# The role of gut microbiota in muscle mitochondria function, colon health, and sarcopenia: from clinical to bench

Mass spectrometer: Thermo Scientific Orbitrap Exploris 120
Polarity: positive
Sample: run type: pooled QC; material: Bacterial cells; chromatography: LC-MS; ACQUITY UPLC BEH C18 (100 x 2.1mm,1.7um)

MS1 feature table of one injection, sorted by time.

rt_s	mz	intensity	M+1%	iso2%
161	175.1	3.6e6	-	-
161	479.3	2.7e6	24	-
161	135.1	2.7e6	-	-
161	710.4	2.6e6	67	-
161	226.1	2.5e6	-	-
161	363.2	2.4e6	-	-
161	265.1	1.8e6	-	-
161	314.2	1.7e6	-	-
161	787.5	1.6e6	-	-
161	316.2	1.5e6	-	-
161	373.2	1.3e6	-	-
161	415.2	1.3e6	-	-
161	311.2	1.2e6	-	-
161	554.3	9.8e5	57	-
161	718.4	7.6e5	-	-
161	281.1	7.0e5	-	-
161	484.3	6.9e5	-	-
161	488.2	6.8e5	-	-
161	375.2	6.7e5	-	-
161	470.3	6.4e5	39	-
161	478.3	6.0e5	-	-
161	367.2	5.9e5	-	-
161	430.3	5.6e5	-	-
161	209.1	5.5e5	-	-
161	599.3	5.2e5	-	-
161	183.1	4.9e5	-	-
162	334.2	6.5e6	12	-
162	584.3	5.0e6	31	-
162	765.5	4.7e6	40	-
162	260.2	3.1e6	-	-
162	403.3	2.2e6	-	-
162	358.2	2.0e6	-	-
162	431.2	2.0e6	-	-
162	600.2	1.6e6	-	-
162	419.2	9.0e5	-	-
162	76.6	8.4e5	-	-
163	402.2	3.5e6	-	-
163	461.2	1.6e6	-	-
163	300.2	1.6e6	-	-
163	629.4	1.4e6	-	-
163	207.1	1.1e6	-	-
163	548.3	9.2e5	-	-
163	761.0	6.8e5	-	-
163	150.1	6.7e5	-	-
163	800.5	6.5e5	-	-
163	716.4	6.5e5	-	-
163	870.5	6.0e5	-	-
163	738.9	5.6e5	-	-
163	914.5	5.3e5	-	-
163	672.4	4.6e5	-	-
163	616.4	4.6e5	-	-
164	330.2	4.4e6	-	-
164	446.3	2.5e6	25	-
164	445.1	1.0e6	-	-
164	371.2	9.5e5	-	-
164	227.1	8.0e5	-	-
164	827.0	6.6e5	-	-
164	312.2	5.6e5	-	-
164	280.1	2.0e6	-	-
164	490.3	1.7e6	-	-
165	352.2	6.5e6	-	-
165	140.1	2.9e6	-	-
165	469.3	2.4e6	-	-
165	534.3	1.5e6	-	-
165	156.0	1.3e6	-	-
165	273.1	1.2e6	-	-
166	491.3	1.2e6	-	-
166	578.3	1.2e6	23	-
166	379.2	8.5e5	-	-
166	364.3	4.9e5	-	-
166	387.3	6.2e6	16	-
166	504.3	2.2e6	-	-
166	262.1	1.3e6	-	-
167	263.1	2.7e6	-	-
167	378.2	1.4e6	-	-
167	333.2	9.9e5	-	-
167	173.1	9.6e5	-	-
167	449.2	8.6e5	-	-
167	292.2	7.3e5	-	-
167	502.3	7.0e5	-	-
167	346.2	6.6e5	-	-
167	556.4	5.3e5	-	-
167	342.1	5.1e5	-	-
167	416.3	5.0e5	-	-
168	647.4	5.7e6	34	9
168	203.1	3.2e6	-	-
168	419.2	3.1e6	22	-
168	176.1	1.6e6	-	-
168	751.5	1.6e6	35	-
168	482.3	1.5e6	24	-
168	615.3	1.4e6	-	-
168	394.2	1.3e6	-	-
168	148.1	1.2e6	-	-
168	669.4	1.1e6	37	-
168	494.3	7.2e5	-	-
168	405.2	5.8e5	35	-
168	499.3	5.6e5	-	-
168	162.1	5.5e5	-	-
168	407.2	4.9e5	-	-
168	695.0	4.8e5	-	-
168	180.1	4.6e5	-	-
168	368.2	4.2e6	15	-
168	568.3	2.6e6	34	-
168	619.3	2.5e6	33	-
168	303.1	2.2e6	-	-
168	926.5	1.1e6	54	-
168	633.4	8.1e5	-	-
168	709.8	6.1e5	-	-
168	790.5	5.8e5	-	-
168	450.2	5.7e5	-	-
168	695.4	5.1e5	-	-
168	723.4	4.8e5	-	-
169	589.3	5.7e6	29	-
169	130.1	5.6e6	-	-
169	659.4	2.1e6	41	-
169	194.2	2.1e6	-	-
169	177.1	2.0e6	11	-
169	326.2	1.9e6	19	-
169	739.5	1.4e6	-	-
169	746.5	1.2e6	53	-
169	461.3	1.2e6	23	-
169	724.8	1.1e6	-	-
169	1059.6	1.1e6	79	-
169	739.1	1.0e6	-	-
169	767.5	9.2e5	-	-
169	739.8	9.1e5	-	-
169	724.4	8.3e5	44	-
169	782.1	6.7e5	-	-
169	710.1	5.7e5	-	-
169	319.1	5.6e5	-	-
169	738.1	5.3e5	73	-
169	753.1	5.2e5	-	-
169	767.1	5.2e5	-	-
169	625.4	4.5e5	-	-
170	711.4	4.4e6	38	-
170	547.3	2.1e6	-	-
170	283.1	2.0e6	-	-
170	754.1	1.9e6	-	-
170	768.5	1.7e6	-	-
170	768.8	1.6e6	-	-
170	212.1	1.5e6	-	-
170	753.8	1.4e6	37	-
170	769.1	1.3e6	-	-
170	588.3	1.3e6	-	-
170	112.1	1.2e6	-	-
170	754.5	1.1e6	-	-
170	781.8	9.4e5	-	-
170	796.5	7.3e5	-	-
170	797.1	5.9e5	-	-
170	752.8	5.8e5	-	-
170	796.8	5.6e5	-	-
170	783.5	2.0e6	-	-
170	798.2	1.7e6	-	-
170	798.5	1.5e6	-	-
170	797.8	1.5e6	-	-
170	783.1	1.5e6	-	-
170	783.8	1.5e6	-	-
170	70.1	1.4e6	-	-
170	827.2	1.3e6	-	-
170	728.4	8.2e5	-	-
170	1181.7	7.3e5	-	-
170	444.2	6.9e5	-	-
170	389.2	6.7e5	-	-
170	826.2	5.0e5	-	-
170	811.5	4.8e5	-	-
171	237.1	4.1e6	-	-
171	253.1	3.6e6	14	-
171	781.5	3.4e6	36	-
171	769.5	3.4e6	49	18
171	72.6	3.3e6	-	-
171	479.2	3.2e6	-	-
171	893.6	2.9e6	46	-
171	74.9	2.6e6	-	-
171	812.8	2.0e6	17	-
171	710.5	2.0e6	-	-
171	827.5	1.9e6	67	26
171	813.2	1.4e6	-	-
171	812.5	1.1e6	65	-
171	326.7	1.0e6	-	-
171	930.5	7.0e5	38	-
171	352.1	5.5e5	-	-
171	767.8	4.9e5	-	-
171	841.2	4.5e5	-	-
172	239.1	4.0e6	-	-
172	456.3	2.9e6	29	-
172	208.2	1.8e6	-	-
172	472.3	1.3e6	-	-
172	489.3	1.2e6	-	-
172	827.8	1.1e6	-	-
172	102.1	1.1e6	-	-
172	218.1	8.4e5	-	-
172	324.1	7.8e5	-	-
172	75.0	7.8e5	-	-
172	285.1	7.5e5	-	-
172	478.3	7.4e5	-	-
172	682.3	5.9e5	-	-
172	307.0	5.4e5	-	-
172	414.2	5.2e5	-	-
172	601.3	3.3e6	32	-
172	465.3	2.6e6	25	-
